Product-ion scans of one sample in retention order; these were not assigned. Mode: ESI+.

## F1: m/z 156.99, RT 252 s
No., mz, rel. int.
1, 53.940, 39
2, 64.028, 34
3, 72.938, 35
4, 74.938, 293
5, 78.997, 91
6, 92.948, 99
7, 97.008, 162
8, 106.992, 421
9, 110.071, 41
10, 113.964, 41
11, 114.967, 29
12, 115.964, 1000
13, 125.002, 544
14, 126.955, 61
15, 133.950, 31
16, 133.974, 214
17, 144.965, 21

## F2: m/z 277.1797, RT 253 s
No., mz, rel. int.
1, 67.055, 32
2, 69.070, 63
3, 79.054, 56
4, 81.070, 156
5, 93.070, 82
6, 95.086, 104
7, 107.086, 71
8, 109.065, 72
9, 109.101, 32
10, 111.044, 117
11, 119.086, 32
12, 121.101, 81
13, 133.101, 59
14, 135.117, 82
15, 137.060, 1000
16, 138.062, 52
17, 147.117, 54
18, 262.135, 67

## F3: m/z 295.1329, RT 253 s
No., mz, rel. int.
1, 64.016, 66
2, 103.055, 82
3, 105.070, 84
4, 121.065, 98
5, 131.049, 302
6, 133.065, 576
7, 135.080, 304
8, 137.060, 124
9, 145.065, 122
10, 147.081, 71
11, 149.060, 54
12, 151.075, 132
13, 157.065, 37
14, 163.075, 1000
15, 164.078, 56
16, 235.111, 63
17, 263.106, 57
18, 295.131, 39

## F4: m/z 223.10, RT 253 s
No., mz, rel. int.
1, 55.935, 53
2, 62.019, 293
3, 69.070, 82
4, 93.070, 50
5, 137.060, 1000
6, 137.964, 152
7, 138.063, 50
8, 149.023, 657
9, 155.975, 645
10, 156.983, 210
11, 159.946, 97
12, 177.956, 432
13, 178.077, 85
14, 192.995, 219
15, 194.973, 240
16, 200.973, 138
17, 208.990, 142
18, 212.984, 110

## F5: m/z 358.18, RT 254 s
No., mz, rel. int.
1, 106.042, 70
2, 123.044, 131
3, 131.049, 110
4, 133.065, 149
5, 137.060, 864
6, 138.068, 478
7, 150.068, 93
8, 151.075, 154
9, 157.065, 210
10, 161.060, 64
11, 163.075, 286
12, 174.068, 141
13, 175.075, 864
14, 176.082, 152
15, 188.083, 302
16, 189.091, 1000
17, 190.095, 65
18, 220.110, 55

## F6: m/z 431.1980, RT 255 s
No., mz, rel. int.
1, 119.060, 22
2, 195.091, 106
3, 220.087, 1000
4, 221.090, 76
5, 237.113, 234
6, 313.144, 519
7, 314.147, 68
8, 431.198, 893

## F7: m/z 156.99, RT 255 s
No., mz, rel. int.
1, 53.940, 32
2, 63.966, 33
3, 72.938, 38
4, 74.938, 305
5, 78.997, 69
6, 92.948, 95
7, 97.008, 149
8, 106.992, 391
9, 110.071, 35
10, 113.964, 32
11, 114.966, 28
12, 115.964, 1000
13, 125.003, 524
14, 126.955, 49
15, 133.950, 28
16, 133.975, 187
17, 144.966, 22

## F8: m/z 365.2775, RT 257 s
No., mz, rel. int.
1, 70.011, 33
2, 106.136, 31
3, 126.053, 764
4, 214.130, 27
5, 240.232, 737
6, 241.920, 28
7, 262.214, 383
8, 289.149, 28
9, 307.272, 1000
10, 308.272, 35

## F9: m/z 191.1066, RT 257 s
No., mz, rel. int.
1, 61.011, 57
2, 95.086, 34
3, 105.963, 141
4, 107.086, 31
5, 119.001, 32
6, 119.049, 90
7, 121.065, 36
8, 121.101, 69
9, 133.102, 25
10, 135.080, 322
11, 135.117, 37
12, 145.101, 130
13, 163.028, 62
14, 163.112, 186
15, 173.096, 180
16, 173.131, 29
17, 176.083, 98
18, 191.106, 1000

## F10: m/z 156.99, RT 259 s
No., mz, rel. int.
1, 53.940, 39
2, 72.938, 34
3, 74.938, 299
4, 78.998, 74
5, 92.948, 102
6, 97.008, 139
7, 106.992, 365
8, 107.049, 21
9, 110.071, 34
10, 113.964, 37
11, 114.967, 27
12, 115.964, 1000
13, 125.003, 469
14, 126.955, 50
15, 131.974, 25
16, 133.951, 25
17, 133.975, 215

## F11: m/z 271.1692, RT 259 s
No., mz, rel. int.
1, 57.034, 67
2, 67.055, 46
3, 79.055, 53
4, 81.070, 67
5, 83.086, 42
6, 113.964, 27
7, 117.070, 27
8, 119.085, 47
9, 135.081, 98
10, 159.080, 1000
11, 160.083, 57
12, 173.096, 77
13, 185.096, 111
14, 197.096, 26
15, 199.112, 52
16, 215.143, 47
17, 253.159, 59
18, 271.169, 674

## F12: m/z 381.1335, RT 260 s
No., mz, rel. int.
1, 225.090, 102
2, 239.069, 188
3, 239.107, 238
4, 241.049, 693
5, 251.107, 75
6, 253.085, 1000
7, 265.122, 77
8, 267.100, 349
9, 275.106, 266
10, 277.085, 308
11, 277.121, 170
12, 279.101, 263
13, 293.117, 480
14, 295.096, 809
15, 303.099, 75
16, 317.117, 264
17, 321.111, 106
18, 323.089, 73

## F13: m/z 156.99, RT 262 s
No., mz, rel. int.
1, 53.940, 32
2, 72.938, 34
3, 74.938, 304
4, 78.997, 56
5, 92.948, 111
6, 97.008, 149
7, 106.992, 343
8, 110.071, 33
9, 113.964, 28
10, 114.966, 32
11, 115.964, 1000
12, 125.003, 440
13, 126.955, 52
14, 133.950, 26
15, 133.975, 209

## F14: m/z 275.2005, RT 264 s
No., mz, rel. int.
1, 81.070, 307
2, 93.070, 381
3, 95.086, 400
4, 105.070, 356
5, 107.086, 424
6, 109.065, 285
7, 111.081, 284
8, 119.086, 539
9, 121.101, 505
10, 131.085, 451
11, 133.101, 669
12, 145.101, 390
13, 147.116, 392
14, 157.101, 433
15, 159.117, 624
16, 173.132, 1000
17, 235.169, 656
18, 275.200, 432

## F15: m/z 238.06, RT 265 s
No., mz, rel. int.
1, 64.063, 40
2, 152.062, 135
3, 165.070, 166
4, 166.078, 60
5, 167.085, 457
6, 176.061, 40
7, 177.070, 611
8, 181.064, 30
9, 183.080, 1000
10, 194.073, 28
11, 195.080, 133
12, 210.067, 783
13, 211.074, 159
14, 238.062, 535

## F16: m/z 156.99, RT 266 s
No., mz, rel. int.
1, 53.940, 31
2, 72.938, 33
3, 74.938, 297
4, 78.997, 58
5, 92.948, 99
6, 97.008, 138
7, 106.992, 333
8, 110.071, 32
9, 113.964, 32
10, 114.966, 28
11, 115.964, 1000
12, 125.003, 444
13, 126.955, 44
14, 133.950, 25
15, 133.975, 186

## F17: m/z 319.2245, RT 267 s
No., mz, rel. int.
1, 93.914, 28
2, 139.973, 34
3, 245.913, 33
4, 251.100, 35
5, 319.223, 1000

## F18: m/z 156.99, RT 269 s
No., mz, rel. int.
1, 53.940, 34
2, 72.938, 33
3, 74.938, 305
4, 78.997, 61
5, 92.948, 100
6, 97.008, 143
7, 106.992, 336
8, 110.071, 30
9, 113.964, 32
10, 114.967, 24
11, 115.964, 1000
12, 125.003, 447
13, 126.955, 43
14, 133.950, 23
15, 133.975, 217

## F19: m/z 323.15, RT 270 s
No., mz, rel. int.
1, 134.060, 36
2, 239.058, 17
3, 289.110, 21
4, 290.117, 17
5, 292.097, 563
6, 293.100, 177
7, 304.133, 58
8, 305.136, 24
9, 307.120, 142
10, 308.123, 55
11, 323.147, 1000

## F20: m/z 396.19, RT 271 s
No., mz, rel. int.
1, 98.097, 1000
2, 99.100, 92
3, 182.154, 153
4, 183.156, 21
5, 311.117, 410
6, 312.120, 124
7, 396.186, 89

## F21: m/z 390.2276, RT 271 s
No., mz, rel. int.
1, 57.070, 29
2, 71.086, 34
3, 136.052, 25
4, 137.059, 24
5, 147.080, 32
6, 149.023, 265
7, 151.075, 1000
8, 152.079, 44
9, 163.075, 28
10, 165.091, 82
11, 177.091, 95
12, 191.107, 41
13, 203.106, 22
14, 217.122, 29
15, 340.166, 180

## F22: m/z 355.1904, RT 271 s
No., mz, rel. int.
1, 64.000, 52
2, 136.052, 84
3, 137.060, 66
4, 145.065, 23
5, 147.080, 72
6, 151.075, 1000
7, 152.079, 41
8, 163.075, 115
9, 165.091, 141
10, 176.083, 24
11, 177.091, 208
12, 189.091, 37
13, 191.107, 69
14, 203.106, 38
15, 217.122, 29
16, 308.900, 24
17, 340.167, 293
18, 341.170, 33

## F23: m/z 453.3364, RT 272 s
No., mz, rel. int.
1, 81.070, 304
2, 93.070, 294
3, 95.086, 605
4, 105.070, 337
5, 107.086, 620
6, 109.101, 408
7, 119.086, 638
8, 121.101, 503
9, 133.101, 425
10, 145.101, 424
11, 159.117, 564
12, 161.132, 340
13, 175.148, 355
14, 187.148, 586
15, 189.164, 826
16, 201.164, 1000
17, 213.164, 324
18, 215.179, 409

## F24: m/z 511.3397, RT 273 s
No., mz, rel. int.
1, 82.926, 13
2, 93.012, 12
3, 344.689, 14
4, 467.350, 138
5, 474.265, 13
6, 511.340, 1000

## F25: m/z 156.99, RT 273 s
No., mz, rel. int.
1, 53.940, 34
2, 72.938, 34
3, 74.938, 315
4, 78.997, 60
5, 92.948, 106
6, 97.008, 132
7, 106.992, 304
8, 110.071, 36
9, 113.964, 29
10, 114.966, 24
11, 115.964, 1000
12, 116.973, 23
13, 125.003, 451
14, 126.955, 41
15, 133.950, 24
16, 133.975, 224

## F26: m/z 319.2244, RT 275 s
No., mz, rel. int.
1, 52.062, 43
2, 72.981, 42
3, 95.086, 56
4, 97.969, 44
5, 319.223, 1000

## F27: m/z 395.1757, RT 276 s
No., mz, rel. int.
1, 57.070, 36
2, 96.081, 21
3, 98.097, 1000
4, 99.100, 46
5, 182.154, 129
6, 294.091, 34
7, 311.117, 563
8, 312.120, 56
9, 395.174, 43

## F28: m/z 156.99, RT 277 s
No., mz, rel. int.
1, 53.940, 28
2, 72.938, 27
3, 74.938, 319
4, 78.997, 58
5, 92.948, 104
6, 97.008, 135
7, 106.992, 350
8, 110.071, 33
9, 113.964, 30
10, 114.966, 21
11, 115.964, 1000
12, 125.002, 429
13, 126.955, 40
14, 133.950, 23
15, 133.974, 216

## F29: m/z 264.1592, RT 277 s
No., mz, rel. int.
1, 57.071, 174
2, 93.034, 42
3, 95.049, 211
4, 111.044, 140
5, 123.044, 939
6, 124.048, 30
7, 149.023, 226
8, 166.050, 1000
9, 167.053, 47
10, 264.159, 147

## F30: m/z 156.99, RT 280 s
No., mz, rel. int.
1, 72.938, 29
2, 74.938, 313
3, 78.997, 50
4, 92.948, 102
5, 97.008, 114
6, 106.992, 277
7, 110.072, 27
8, 113.964, 25
9, 114.967, 21
10, 115.964, 1000
11, 125.003, 355
12, 126.955, 28
13, 133.975, 211

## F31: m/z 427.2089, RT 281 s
No., mz, rel. int.
1, 81.070, 23
2, 139.073, 148
3, 159.041, 1000
4, 160.045, 224
5, 259.130, 92
6, 411.176, 25
7, 427.207, 83

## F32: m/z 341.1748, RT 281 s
No., mz, rel. int.
1, 121.065, 113
2, 131.049, 110
3, 133.065, 625
4, 136.052, 89
5, 137.060, 1000
6, 145.065, 49
7, 146.073, 68
8, 147.080, 163
9, 150.067, 60
10, 151.075, 979
11, 163.075, 199
12, 165.091, 212
13, 177.091, 753
14, 178.094, 54
15, 189.091, 109
16, 203.106, 52
17, 278.130, 54
18, 326.151, 187

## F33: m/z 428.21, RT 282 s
No., mz, rel. int.
1, 84.094, 43
2, 95.086, 87
3, 109.102, 60
4, 159.041, 1000
5, 160.045, 422
6, 259.131, 54
7, 372.940, 45
8, 428.211, 81

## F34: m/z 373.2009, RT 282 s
No., mz, rel. int.
1, 121.065, 132
2, 131.049, 53
3, 133.065, 319
4, 137.060, 1000
5, 146.072, 41
6, 147.081, 56
7, 151.075, 733
8, 152.082, 129
9, 163.075, 115
10, 165.091, 144
11, 175.076, 160
12, 177.091, 399
13, 188.083, 53
14, 189.091, 381
15, 190.095, 42
16, 202.099, 36
17, 203.106, 215
18, 326.151, 38

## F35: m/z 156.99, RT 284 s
No., mz, rel. int.
1, 53.940, 23
2, 72.938, 27
3, 74.938, 295
4, 78.998, 49
5, 92.948, 103
6, 97.008, 107
7, 106.992, 285
8, 110.071, 26
9, 113.964, 24
10, 114.966, 22
11, 115.964, 1000
12, 125.003, 379
13, 126.955, 32
14, 133.975, 204

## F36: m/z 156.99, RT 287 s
No., mz, rel. int.
1, 53.940, 23
2, 72.938, 27
3, 74.938, 310
4, 78.998, 43
5, 92.948, 97
6, 97.008, 104
7, 106.992, 264
8, 110.071, 24
9, 113.964, 22
10, 115.964, 1000
11, 125.003, 345
12, 126.955, 26
13, 133.975, 201

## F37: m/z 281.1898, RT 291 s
No., mz, rel. int.
1, 95.086, 369
2, 107.086, 196
3, 109.101, 232
4, 133.101, 168
5, 135.080, 164
6, 147.080, 154
7, 161.096, 198
8, 173.096, 463
9, 185.096, 232
10, 187.112, 291
11, 197.096, 356
12, 197.132, 235
13, 199.112, 456
14, 211.112, 896
15, 225.127, 1000
16, 238.135, 166
17, 239.143, 537
18, 281.190, 944

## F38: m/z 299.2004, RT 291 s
No., mz, rel. int.
1, 57.071, 147
2, 83.086, 155
3, 85.065, 123
4, 147.080, 861
5, 161.096, 122
6, 173.096, 429
7, 184.088, 171
8, 187.112, 412
9, 197.096, 135
10, 199.112, 1000
11, 201.127, 452
12, 211.112, 678
13, 213.127, 608
14, 215.143, 120
15, 225.127, 317
16, 239.143, 170
17, 281.190, 335
18, 299.200, 245

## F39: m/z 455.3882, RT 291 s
No., mz, rel. int.
1, 81.070, 695
2, 93.070, 237
3, 95.086, 1000
4, 105.070, 181
5, 107.086, 416
6, 109.101, 767
7, 111.081, 210
8, 119.086, 189
9, 121.101, 469
10, 123.117, 818
11, 133.101, 219
12, 135.117, 321
13, 147.117, 323
14, 149.133, 400
15, 159.117, 212
16, 161.132, 227
17, 163.148, 196
18, 215.179, 175

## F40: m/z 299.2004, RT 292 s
No., mz, rel. int.
1, 57.071, 184
2, 83.086, 195
3, 147.080, 908
4, 148.084, 199
5, 173.096, 448
6, 184.088, 204
7, 185.096, 177
8, 187.112, 415
9, 199.112, 1000
10, 200.115, 286
11, 201.127, 437
12, 211.112, 702
13, 212.115, 237
14, 213.127, 557
15, 214.131, 205
16, 225.127, 321
17, 281.190, 250
18, 299.200, 229

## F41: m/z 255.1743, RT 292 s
No., mz, rel. int.
1, 69.070, 225
2, 72.081, 69
3, 83.086, 237
4, 147.080, 74
5, 171.080, 269
6, 171.117, 82
7, 173.096, 103
8, 184.088, 222
9, 185.096, 275
10, 198.104, 127
11, 199.112, 1000
12, 200.116, 98
13, 212.119, 100
14, 213.127, 468
15, 226.135, 88
16, 227.143, 70
17, 240.150, 70
18, 255.174, 628

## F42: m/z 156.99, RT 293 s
No., mz, rel. int.
1, 53.940, 20
2, 72.938, 25
3, 74.938, 301
4, 78.998, 44
5, 92.948, 103
6, 97.008, 96
7, 106.992, 234
8, 110.071, 28
9, 113.964, 22
10, 115.964, 1000
11, 116.972, 20
12, 125.003, 310
13, 126.955, 26
14, 133.975, 201

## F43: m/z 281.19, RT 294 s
No., mz, rel. int.
1, 69.070, 200
2, 81.070, 196
3, 83.086, 167
4, 95.086, 438
5, 109.101, 235
6, 161.096, 229
7, 173.096, 556
8, 185.096, 189
9, 187.112, 315
10, 197.096, 431
11, 197.132, 208
12, 199.112, 452
13, 210.104, 186
14, 211.112, 867
15, 225.127, 1000
16, 238.135, 174
17, 239.143, 517
18, 281.189, 893

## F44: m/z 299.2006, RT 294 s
No., mz, rel. int.
1, 57.070, 159
2, 83.086, 169
3, 85.065, 143
4, 95.086, 136
5, 109.102, 150
6, 121.101, 144
7, 147.080, 812
8, 173.096, 383
9, 184.088, 152
10, 187.112, 357
11, 199.111, 1000
12, 201.127, 357
13, 211.112, 454
14, 213.127, 517
15, 225.127, 375
16, 239.143, 138
17, 281.188, 275
18, 299.200, 258

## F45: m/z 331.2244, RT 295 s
No., mz, rel. int.
1, 57.071, 62
2, 57.908, 59
3, 60.045, 104
4, 159.116, 67
5, 175.148, 55
6, 189.164, 58
7, 285.853, 372
8, 287.028, 62
9, 291.684, 61
10, 331.223, 1000

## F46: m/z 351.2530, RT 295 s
No., mz, rel. int.
1, 67.055, 318
2, 79.055, 270
3, 81.070, 520
4, 91.054, 276
5, 93.070, 651
6, 95.086, 428
7, 105.070, 523
8, 107.086, 536
9, 119.086, 639
10, 121.101, 555
11, 133.101, 870
12, 135.117, 527
13, 145.101, 292
14, 147.117, 680
15, 149.132, 461
16, 159.117, 365
17, 161.132, 515
18, 259.205, 1000

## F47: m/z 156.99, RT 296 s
No., mz, rel. int.
1, 72.938, 22
2, 74.938, 306
3, 78.997, 42
4, 92.948, 100
5, 97.008, 107
6, 106.992, 256
7, 110.071, 23
8, 113.964, 24
9, 115.964, 1000
10, 125.003, 336
11, 126.955, 24
12, 133.975, 219

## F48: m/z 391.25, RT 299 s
No., mz, rel. int.
1, 57.071, 130
2, 71.086, 114
3, 149.023, 1000
4, 150.027, 40

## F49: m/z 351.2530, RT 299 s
No., mz, rel. int.
1, 67.055, 359
2, 79.055, 278
3, 81.070, 414
4, 91.055, 273
5, 93.070, 750
6, 95.086, 414
7, 105.070, 392
8, 107.086, 613
9, 119.086, 571
10, 121.101, 443
11, 133.101, 775
12, 135.117, 501
13, 145.101, 343
14, 147.117, 683
15, 149.132, 260
16, 159.117, 333
17, 161.133, 434
18, 259.205, 1000

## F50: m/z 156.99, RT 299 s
No., mz, rel. int.
1, 72.938, 25
2, 74.938, 317
3, 78.997, 42
4, 92.948, 100
5, 97.008, 92
6, 106.992, 215
7, 113.964, 20
8, 115.964, 1000
9, 125.002, 281
10, 126.955, 27
11, 133.975, 200

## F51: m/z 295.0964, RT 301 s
No., mz, rel. int.
1, 64.952, 23
2, 67.055, 6
3, 81.070, 14
4, 83.086, 6
5, 93.070, 7
6, 95.086, 11
7, 107.086, 8
8, 109.101, 5
9, 111.080, 6
10, 157.065, 6
11, 211.112, 17
12, 213.054, 216
13, 214.057, 13
14, 218.868, 8
15, 239.106, 50
16, 267.101, 134
17, 268.105, 16
18, 295.096, 1000

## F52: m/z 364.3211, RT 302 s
No., mz, rel. int.
1, 86.060, 31
2, 88.076, 69
3, 91.055, 1000
4, 92.058, 28
5, 102.092, 34
6, 118.086, 45
7, 212.237, 24
8, 242.248, 131
9, 254.247, 27
10, 256.263, 518
11, 257.267, 35
12, 272.258, 313
13, 273.262, 32
14, 364.321, 273

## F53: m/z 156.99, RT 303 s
No., mz, rel. int.
1, 72.938, 21
2, 74.938, 296
3, 78.997, 39
4, 92.948, 104
5, 97.008, 89
6, 106.992, 220
7, 110.071, 24
8, 113.964, 21
9, 115.964, 1000
10, 125.002, 281
11, 126.955, 23
12, 133.975, 199

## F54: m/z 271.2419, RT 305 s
No., mz, rel. int.
1, 81.070, 220
2, 95.086, 434
3, 107.086, 209
4, 109.101, 385
5, 119.086, 181
6, 121.101, 365
7, 123.117, 171
8, 133.101, 147
9, 135.117, 157
10, 147.117, 175
11, 149.132, 268
12, 161.132, 265
13, 163.148, 248
14, 175.148, 300
15, 189.164, 136
16, 201.164, 188
17, 215.179, 225
18, 271.242, 1000

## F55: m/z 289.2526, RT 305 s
No., mz, rel. int.
1, 81.070, 294
2, 93.070, 153
3, 95.086, 326
4, 105.070, 126
5, 107.086, 243
6, 109.101, 300
7, 121.101, 214
8, 123.117, 304
9, 133.101, 101
10, 135.117, 187
11, 147.117, 121
12, 149.132, 462
13, 161.132, 126
14, 163.148, 1000
15, 175.149, 136
16, 215.179, 95
17, 271.241, 115
18, 289.252, 193

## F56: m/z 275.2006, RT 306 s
No., mz, rel. int.
1, 55.055, 230
2, 81.070, 387
3, 83.050, 230
4, 91.055, 233
5, 93.070, 397
6, 95.086, 365
7, 105.070, 491
8, 107.086, 357
9, 109.065, 225
10, 119.086, 374
11, 121.065, 250
12, 131.085, 319
13, 133.101, 619
14, 145.101, 298
15, 147.116, 514
16, 159.117, 297
17, 257.190, 226
18, 275.200, 1000

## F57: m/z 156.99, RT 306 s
No., mz, rel. int.
1, 74.938, 286
2, 78.997, 31
3, 92.948, 98
4, 97.008, 78
5, 106.992, 191
6, 115.964, 1000
7, 125.003, 254
8, 133.975, 200

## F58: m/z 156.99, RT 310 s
No., mz, rel. int.
1, 74.938, 293
2, 78.997, 39
3, 92.948, 99
4, 97.008, 81
5, 106.992, 204
6, 115.964, 1000
7, 125.003, 260
8, 133.975, 207

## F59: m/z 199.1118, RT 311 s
No., mz, rel. int.
1, 64.083, 26
2, 74.097, 42
3, 125.003, 25
4, 128.951, 46
5, 143.086, 56
6, 146.961, 19
7, 156.093, 51
8, 157.101, 22
9, 158.073, 67
10, 166.078, 30
11, 169.065, 37
12, 171.080, 104
13, 171.117, 44
14, 181.101, 30
15, 183.080, 29
16, 184.088, 351
17, 185.092, 26
18, 199.112, 1000

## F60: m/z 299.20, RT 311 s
No., mz, rel. int.
1, 111.081, 251
2, 147.080, 169
3, 160.088, 159
4, 173.096, 379
5, 185.096, 191
6, 187.112, 264
7, 188.120, 259
8, 197.096, 893
9, 199.111, 232
10, 201.127, 177
11, 211.112, 420
12, 213.127, 955
13, 214.134, 225
14, 225.127, 246
15, 239.143, 175
16, 267.174, 1000
17, 281.190, 175
18, 299.200, 712

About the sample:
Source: Euphorbiaceae
Mass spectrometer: Q-Exactive Plus
Preparation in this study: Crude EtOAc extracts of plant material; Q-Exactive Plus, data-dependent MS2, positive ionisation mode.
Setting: New Caledonia
Method: Q-Exactive Plus, ddMS2, positive mode
Material: plant crude extract
Extract: ethyl acetate
Data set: New Caledonian Euphorbiaceae part1
